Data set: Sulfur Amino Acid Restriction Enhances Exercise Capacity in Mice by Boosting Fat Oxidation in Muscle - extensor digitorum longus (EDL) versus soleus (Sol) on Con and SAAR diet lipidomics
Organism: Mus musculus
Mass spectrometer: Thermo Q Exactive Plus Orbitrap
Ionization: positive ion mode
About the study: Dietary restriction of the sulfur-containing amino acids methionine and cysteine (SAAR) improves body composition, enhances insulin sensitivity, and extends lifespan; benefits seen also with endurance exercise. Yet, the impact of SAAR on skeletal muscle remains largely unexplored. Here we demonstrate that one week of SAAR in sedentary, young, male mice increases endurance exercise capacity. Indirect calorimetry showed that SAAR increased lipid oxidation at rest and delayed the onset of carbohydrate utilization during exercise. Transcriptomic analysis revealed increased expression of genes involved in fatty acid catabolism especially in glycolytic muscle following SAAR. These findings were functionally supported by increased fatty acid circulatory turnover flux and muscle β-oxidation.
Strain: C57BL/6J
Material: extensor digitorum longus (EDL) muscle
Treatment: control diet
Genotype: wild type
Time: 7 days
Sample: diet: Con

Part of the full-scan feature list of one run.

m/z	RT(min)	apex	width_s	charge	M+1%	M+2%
327.077	15.71	7.5e7	11	1	19	2
439.202	15.71	5.5e7	10	1	29	3
495.265	15.71	5.4e7	10	1	32	5
383.140	15.71	5.3e7	10	1	22	2
723.511	15.71	1.9e7	14	1	52	13
551.328	15.71	1.8e7	10	1	37	8
607.390	15.71	1.8e7	10	1	45	9
745.506	15.71	1.2e7	14	1	52	13
778.588	15.71	5.5e6	13	1	51	-
848.667	15.71	3.2e6	17	1	59	22
792.604	15.71	2.3e6	17	1	53	-
662.916	15.71	2.2e6	7	1	63	20
794.546	15.71	1.8e6	15	1	68	-
685.434	15.73	1.2e7	15	1	44	12
773.536	15.73	6.3e6	18	1	57	15
723.600	15.73	3.3e6	21	1	56	14
778.552	15.73	1.8e6	14	1	56	-
809.649	15.73	1.6e6	10	1	61	-
787.667	15.75	3.2e7	10	1	49	12
721.506	15.75	1.3e7	14	1	44	-
796.563	15.75	2.3e6	17	1	52	-
822.578	15.75	2.2e6	17	1	58	17
846.599	15.75	2.0e6	10	1	66	19
704.558	15.75	1.7e6	11	1	50	-
663.995	15.78	2.0e6	8	1	64	9
813.683	15.80	7.1e7	10	1	53	14
800.660	15.80	5.4e6	10	1	55	16
835.665	15.80	4.0e6	11	1	51	15
662.905	15.80	1.7e6	13	-	-	-
822.641	15.82	1.5e6	11	1	52	-
658.541	15.87	2.5e7	10	1	47	10
697.365	15.87	2.2e7	14	1	32	4
730.574	15.89	1.3e7	10	1	46	9
580.566	15.89	1.5e6	10	1	43	-
565.566	15.92	6.3e6	13	1	36	8
313.273	15.92	1.5e6	14	1	22	-
652.672	15.92	1.5e6	13	1	43	13
610.540	15.94	1.6e7	11	1	40	9
634.540	15.94	2.4e6	10	1	48	-
615.495	15.94	1.9e6	10	1	47	9
758.221	15.96	3.9e6	8	1	69	48
816.647	15.96	3.0e6	13	1	47	13
780.588	15.96	2.0e6	8	1	49	-
684.556	16.01	7.7e6	10	1	45	10
784.665	16.03	1.8e6	10	1	50	16
660.557	16.06	7.9e6	10	1	45	11
636.556	16.08	9.8e6	11	1	42	10
810.681	16.08	4.6e6	10	1	51	14
804.589	16.08	4.0e6	10	1	50	10
669.334	16.08	2.1e6	213	-	-	-
801.684	16.10	9.0e6	11	1	49	12
649.660	16.10	2.0e6	13	1	48	13
832.663	16.10	1.9e6	11	1	53	13
814.675	16.17	1.9e6	10	1	52	14
686.572	16.20	1.6e6	11	1	44	-
586.540	16.25	6.0e7	8	1	41	8
313.273	16.25	1.4e7	10	1	21	2
686.655	16.25	6.9e6	13	1	49	11
669.628	16.25	6.0e6	13	1	49	14
756.733	16.25	5.4e6	13	1	58	13
668.618	16.25	3.1e6	11	-	-	-
569.514	16.25	2.9e6	10	1	37	7
770.749	16.25	2.1e6	13	1	56	15
742.718	16.25	2.0e6	13	1	57	15
614.571	16.25	1.8e6	10	1	41	7
551.503	16.27	1.1e7	10	1	37	8
591.495	16.27	6.9e6	11	1	39	9
967.879	16.27	5.1e6	13	1	71	25
612.556	16.39	4.0e7	10	1	41	8
617.511	16.39	4.6e6	10	1	49	11
339.289	16.39	2.8e6	11	1	21	-
694.634	16.39	1.6e6	11	1	44	-
595.529	16.39	1.6e6	10	1	43	9
577.519	16.41	3.6e6	13	1	42	8
832.240	16.41	2.9e6	10	1	73	54
815.699	16.46	2.4e7	11	1	53	14
837.681	16.46	2.3e6	11	1	55	12
759.672	16.46	1.5e6	79	1	55	-
828.692	16.50	1.3e7	10	1	52	16
810.681	16.50	2.6e6	10	1	47	-
850.673	16.53	4.7e6	11	1	51	15
646.613	16.53	1.5e6	10	1	41	-
725.396	16.57	4.2e7	11	1	35	5
638.572	16.57	9.2e6	13	1	44	8
686.572	16.57	6.6e6	10	1	48	9
730.351	16.57	1.5e6	11	1	34	-
593.598	16.60	4.1e6	11	1	40	8
652.551	16.62	1.6e6	13	1	48	10
662.572	16.64	1.1e7	10	1	46	11
812.697	16.69	8.1e6	10	1	51	15
834.679	16.69	3.2e6	10	1	49	14
844.678	16.69	1.8e6	11	1	48	16
967.880	16.74	1.0e7	14	1	67	24
688.588	16.76	1.5e6	10	1	46	8
906.259	16.78	2.2e6	8	1	88	72
678.567	16.83	1.6e6	11	1	45	10
664.588	16.88	1.7e6	10	1	50	-
622.613	16.93	3.5e6	10	1	47	9
614.572	16.95	5.6e6	10	1	40	10
648.629	17.00	7.8e6	10	1	48	10
630.618	17.00	2.4e6	8	1	45	10
579.535	17.00	2.1e6	10	1	37	-
548.504	17.02	1.5e6	10	1	39	-
640.587	17.07	3.5e6	11	1	41	7
654.567	17.11	5.0e6	10	1	44	8
876.728	17.11	2.2e6	14	1	59	-
980.278	17.11	1.8e6	8	1	88	69
753.428	17.23	4.2e7	11	1	39	5
636.629	17.23	2.8e6	10	1	40	-
680.582	17.30	5.8e6	13	1	47	10
902.744	17.30	3.2e6	17	1	62	-
872.710	17.32	3.9e6	13	1	56	16
692.582	17.42	1.5e6	13	1	41	10
706.597	17.44	3.9e6	11	1	46	11
928.760	17.46	3.7e6	14	1	63	-
878.744	17.51	5.0e6	13	1	62	-
650.645	17.53	5.0e6	10	1	46	9
632.633	17.53	1.5e6	10	1	45	-
679.431	17.58	3.3e7	8	1	48	10
766.535	17.58	4.4e6	8	1	51	11
752.520	17.58	2.5e6	8	1	55	12
778.535	17.58	2.2e6	10	1	53	-
642.603	17.60	2.3e6	11	1	48	11
656.582	17.60	2.2e6	10	-	-	-
607.566	17.60	1.6e6	10	1	41	-
904.760	17.63	1.0e7	14	1	60	-
818.734	17.65	1.6e6	112	1	59	-
682.598	17.70	7.7e6	10	1	45	10
930.775	17.77	9.6e6	13	1	62	-
781.459	17.81	3.7e7	11	1	41	6
744.592	17.81	7.1e6	8	1	57	15
708.613	17.81	6.9e6	11	1	51	11
727.565	17.81	1.6e6	8	1	55	15
814.670	17.88	1.3e7	10	1	60	17
880.760	17.88	2.6e6	15	1	62	-
734.629	17.93	2.8e6	10	1	49	12
906.775	17.98	8.5e6	13	1	61	19
544.509	18.02	1.8e6	13	1	38	-
932.791	18.07	9.1e6	13	1	63	21
684.613	18.09	2.4e6	15	-	-	-
710.628	18.19	5.6e6	10	1	46	10
647.459	18.26	2.5e8	10	1	45	11
699.547	18.26	2.4e6	10	1	51	-
736.644	18.28	5.3e6	11	1	51	12
809.490	18.35	2.3e7	11	1	40	7
762.660	18.40	3.6e6	14	1	53	13
376.211	18.49	2.2e6	167	-	-	-
788.677	18.51	4.4e6	11	1	55	16
828.649	18.51	2.7e6	8	1	64	18
712.644	18.51	1.6e6	11	-	-	-
738.660	18.58	4.8e6	11	1	47	12
894.732	18.61	7.2e6	11	1	65	-
840.685	18.61	5.8e6	10	1	65	19
812.655	18.63	1.9e8	10	1	60	19
795.628	18.63	2.6e7	10	1	60	19
882.732	18.63	1.5e7	10	1	65	21
868.717	18.63	7.1e6	10	1	63	21
817.608	18.63	6.6e6	10	1	58	18
877.681	18.63	1.9e6	10	1	62	21
814.687	18.65	2.7e6	18	1	69	21
764.676	18.72	1.5e7	11	1	53	14
727.578	18.75	2.4e6	8	1	52	13
790.691	18.79	3.0e7	11	1	56	15
837.521	18.82	1.5e7	11	1	45	9
840.706	18.82	3.8e6	18	1	58	-
358.201	18.82	3.2e6	210	1	21	-
872.769	18.82	1.7e6	15	1	63	-
860.769	18.82	1.6e6	13	1	53	-
806.569	18.91	5.1e6	6	1	52	-
778.691	18.91	1.9e6	13	1	56	13
782.569	18.91	1.6e6	6	-	-	-
816.707	18.93	4.1e7	11	1	57	17
898.785	18.93	1.8e6	14	1	66	-
886.785	18.93	1.7e6	11	1	68	-
740.676	18.96	3.4e6	10	1	48	13
339.344	18.96	2.1e6	219	-	-	-
418.258	18.96	1.7e6	198	-	-	-
804.706	18.98	3.9e6	11	1	56	15
394.222	18.98	2.4e6	172	-	-	-
842.722	19.03	4.3e7	11	1	59	-
766.691	19.03	2.1e7	10	1	54	14
836.769	19.03	1.5e6	10	1	58	15
912.801	19.05	1.7e6	11	1	66	-
866.722	19.07	6.1e6	21	1	63	-
830.722	19.07	5.1e6	11	1	61	-
792.707	19.10	8.6e7	10	1	56	16
862.785	19.10	5.2e6	11	1	57	19
848.769	19.12	2.4e6	13	1	59	-
868.737	19.14	5.3e7	11	1	59	-
874.784	19.14	6.8e6	13	1	61	-
938.816	19.14	2.0e6	11	1	59	-
950.816	19.14	1.6e6	15	1	63	-
892.737	19.16	1.4e7	13	1	64	-
823.677	19.16	2.3e6	10	1	57	19
547.471	19.16	1.9e6	14	1	36	-
818.723	19.19	2.0e8	10	1	57	17
888.800	19.19	1.2e7	10	1	62	20
902.815	19.19	5.2e6	11	1	62	22
780.707	19.21	2.2e6	13	1	51	15
865.552	19.23	4.9e6	10	1	45	10
856.737	19.23	3.3e6	14	1	62	-
894.753	19.26	5.1e7	11	1	64	-
918.753	19.28	1.4e7	10	1	66	-
900.800	19.28	9.6e6	14	1	63	-
849.692	19.28	2.9e6	10	1	58	19
573.487	19.28	1.8e6	15	1	33	-
964.831	19.28	1.5e6	14	1	71	-
844.738	19.30	2.9e8	11	1	59	19
914.816	19.30	1.6e7	11	1	62	19
880.716	19.30	8.7e6	8	1	60	19
806.722	19.30	8.2e6	10	1	56	14
928.831	19.30	7.2e6	11	1	67	-
927.819	19.30	6.0e6	15	-	-	-
882.752	19.33	1.9e6	15	1	64	19
768.706	19.35	9.0e6	10	1	50	15
926.816	19.37	9.1e6	14	-	-	-
870.754	19.40	3.0e8	11	1	61	20
940.831	19.40	1.4e7	11	1	68	23
832.738	19.40	1.4e7	11	1	58	19
952.831	19.40	8.1e6	13	1	58	-
944.769	19.40	6.9e6	10	1	70	-
954.847	19.40	6.8e6	11	1	76	23
806.569	19.40	4.8e6	6	1	46	-
875.708	19.40	2.7e6	10	1	63	25
794.722	19.42	8.2e7	10	1	53	15
864.801	19.42	7.5e6	10	1	62	18
850.785	19.42	2.5e6	8	1	60	16
820.738	19.49	3.0e8	10	1	58	17
876.800	19.49	9.5e6	11	1	64	-
978.847	19.49	3.4e6	8	1	66	-
549.487	19.49	2.6e6	14	1	43	-
901.722	19.49	1.6e6	10	1	60	30
599.502	19.49	1.6e6	13	1	27	-
896.768	19.51	2.3e8	10	1	63	21
890.816	19.51	2.6e7	10	1	65	20
858.753	19.51	1.4e7	10	1	59	17
904.830	19.51	1.3e7	11	1	63	24
966.847	19.51	9.0e6	10	1	68	25
980.862	19.51	4.6e6	10	1	61	27
547.471	19.54	1.9e6	13	1	41	-
920.768	19.58	2.8e7	13	1	63	-
902.815	19.58	1.4e7	14	1	65	-
911.780	19.58	1.7e6	11	1	53	16
846.754	19.61	5.3e8	11	1	59	19
916.831	19.61	4.2e7	10	1	65	21
930.846	19.61	2.2e7	8	1	63	21
884.768	19.61	7.8e6	10	1	61	-
851.707	19.61	2.1e6	10	1	68	23
888.800	19.61	1.5e6	10	1	65	-
808.738	19.63	5.8e6	11	1	50	14
573.487	19.63	2.5e6	10	1	38	-
893.582	19.63	1.6e6	10	1	44	-
928.831	19.65	1.8e7	14	1	72	-
946.784	19.68	1.2e7	10	1	69	-
872.770	19.70	6.7e8	10	1	61	20
956.862	19.70	2.4e7	11	1	59	20
914.818	19.70	1.6e6	13	1	73	-
942.847	19.72	4.3e7	11	1	70	24
834.754	19.72	1.6e7	11	1	56	17
877.722	19.72	2.4e6	11	1	68	-
937.795	19.72	1.7e6	11	1	60	-
796.738	19.77	2.4e7	10	1	53	16
954.847	19.77	1.5e7	14	1	68	-
866.818	19.77	3.1e6	10	1	55	19
601.518	19.77	2.1e6	17	1	42	-
599.502	19.77	1.6e6	13	1	48	-
898.785	19.79	5.0e8	10	1	63	22
860.770	19.79	2.7e7	10	1	57	17
968.862	19.79	2.7e7	10	1	66	24
982.878	19.79	1.2e7	10	1	72	26
980.862	19.79	6.7e6	10	1	63	-
927.819	19.79	3.8e6	10	-	-	-
878.816	19.82	5.7e6	10	1	74	26
903.739	19.82	2.2e6	10	1	68	19
822.754	19.84	2.2e8	10	1	59	18
892.832	19.84	2.1e7	10	1	66	20
906.846	19.84	1.0e7	10	1	62	19
886.785	19.88	2.1e7	10	1	59	18
549.487	19.88	3.8e6	10	1	37	6
714.638	19.88	2.3e6	8	1	42	17
848.770	19.91	5.8e8	10	1	59	18
918.847	19.91	5.1e7	11	1	63	23
922.784	19.91	3.7e7	8	1	63	-
932.862	19.91	2.7e7	11	1	61	17
904.831	19.91	1.7e7	10	1	64	-
853.723	19.91	1.8e6	10	1	59	21
890.817	19.91	1.6e6	10	1	77	-
913.800	19.93	1.8e6	15	1	42	-
930.847	19.98	2.2e7	15	1	67	-
948.800	19.98	9.7e6	13	1	65	-
575.503	19.98	5.8e6	13	1	39	6
810.754	19.98	2.1e6	13	1	65	21
946.842	19.98	1.6e6	14	-	-	-
874.786	20.00	7.8e8	11	1	61	19
944.862	20.00	6.1e7	11	1	66	22
958.878	20.00	3.0e7	11	1	67	22
912.799	20.00	2.7e6	11	-	-	-
577.518	20.00	2.5e6	18	-	-	-
939.812	20.00	2.1e6	11	1	69	-
879.738	20.02	2.0e6	14	1	82	26
924.799	20.05	1.8e7	18	1	66	-
836.769	20.05	8.5e6	13	1	59	16
956.863	20.07	1.7e7	14	1	67	-
601.518	20.07	4.6e6	13	1	46	6
603.534	20.07	1.6e6	17	-	-	-
900.801	20.09	5.5e8	11	1	63	22
970.878	20.09	3.2e7	11	1	71	25
984.895	20.09	1.3e7	10	1	64	26
929.834	20.09	4.0e6	13	-	-	-
982.878	20.12	7.5e6	13	-	-	-
862.785	20.14	2.1e7	11	1	62	17
905.754	20.16	2.5e6	11	1	68	19
908.861	20.19	3.8e6	10	1	59	20
880.832	20.19	2.7e6	8	1	69	18
824.770	20.21	9.7e7	8	1	56	17
926.815	20.21	3.4e7	10	1	61	25
888.801	20.21	2.7e7	10	1	61	20
894.848	20.21	8.5e6	8	1	58	21
906.847	20.26	8.9e6	10	1	60	-
551.503	20.26	4.2e6	10	1	36	7
855.739	20.26	1.8e6	10	1	57	19
850.786	20.28	3.6e8	8	1	59	19
920.863	20.28	3.0e7	8	1	65	20
934.878	20.28	1.5e7	8	1	60	22
914.815	20.30	7.0e6	11	1	67	-
577.518	20.30	6.6e6	13	1	41	8
932.863	20.33	1.5e7	13	1	62	-
876.801	20.35	4.7e8	11	1	61	21
946.878	20.35	3.4e7	10	1	65	22
960.893	20.35	1.6e7	10	1	61	21
950.815	20.35	4.7e6	25	1	70	-
881.755	20.37	2.3e6	14	1	57	-
603.534	20.40	4.5e6	13	1	41	9
958.878	20.42	1.3e7	14	1	69	-
690.617	20.42	1.6e6	11	1	49	-
902.817	20.44	3.6e8	11	1	63	22
972.894	20.44	1.9e7	11	1	68	25
986.909	20.44	7.0e6	11	1	65	22
838.785	20.44	2.0e6	14	1	65	21
984.896	20.47	6.5e6	13	1	73	-
931.849	20.47	4.0e6	15	-	-	-
952.831	20.47	2.9e6	15	1	64	-
907.770	20.49	2.7e6	14	1	64	22
864.801	20.51	7.4e6	13	1	59	18
928.831	20.54	4.5e7	11	1	64	27
666.618	20.56	4.0e6	10	1	40	10
369.351	20.56	3.5e6	13	1	26	4
890.817	20.58	1.4e7	11	1	62	20
916.832	20.65	7.9e6	13	1	66	21
954.847	20.65	2.4e6	14	1	67	-
852.801	20.67	2.3e7	10	1	60	18
934.879	20.72	2.1e6	10	1	58	25
878.817	20.74	6.0e7	10	1	62	21
960.895	20.74	3.1e6	13	1	64	-
948.894	20.74	2.7e6	10	1	67	20
904.832	20.81	6.5e7	11	1	63	22
974.910	20.81	2.2e6	10	1	64	26
986.910	20.84	2.2e6	11	1	61	-
909.787	20.84	1.6e6	11	1	61	-
